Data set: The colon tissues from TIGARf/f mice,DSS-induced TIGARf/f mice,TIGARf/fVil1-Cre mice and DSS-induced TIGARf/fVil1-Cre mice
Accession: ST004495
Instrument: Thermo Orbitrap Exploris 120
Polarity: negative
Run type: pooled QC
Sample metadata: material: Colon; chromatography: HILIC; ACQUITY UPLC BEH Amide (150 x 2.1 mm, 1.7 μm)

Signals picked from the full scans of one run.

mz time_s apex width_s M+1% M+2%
275.0456 771 2.1e4 73 - -
379.2960 774 8.4e4 47 - -
351.2636 774 3.4e4 46 - -
182.9884 774 2.1e4 106 - -
380.2994 777 2.1e4 45 - -
200.1736 777 3.3e4 46 - -
323.2340 778 2.2e4 44 - -
361.2268 779 2.1e4 47 - -
351.2198 780 6.0e4 45 - -
295.2262 780 2.6e4 45 - -
277.0135 780 4.5e4 56 - -
313.1750 782 2.1e4 66 - -
206.1631 783 1.4e5 63 - -
360.9454 784 8.7e4 66 - -
192.0414 785 2.2e4 61 - -
228.0855 785 2.2e4 46 - -
352.8831 785 2.6e4 68 - -
320.2207 786 6.8e4 46 20 -
243.1794 786 2.2e4 31 - -
383.1493 786 2.1e4 56 - -
248.5816 787 2.3e4 40 - -
230.0241 787 8.4e4 82 - -
351.2508 788 2.1e4 62 - -
155.0325 790 8.4e4 22 - -
214.0291 791 4.9e4 84 - -
379.2516 791 3.6e4 45 - -
348.2514 792 3.0e4 43 - -
233.1031 792 2.7e4 5 - -
208.0953 793 4.2e4 26 - -
317.9022 793 3.1e4 58 - -
186.1136 793 1.3e5 2 - -
396.9304 794 7.8e4 27 18 -
358.8912 794 4.0e4 33 - -
396.8761 794 2.9e4 33 - -
378.8656 794 2.4e4 57 - -
248.9866 795 2.4e4 35 - -
359.9459 796 2.1e4 60 - -
152.9114 802 2.2e4 19 - -
198.9043 803 2.3e5 16 - -
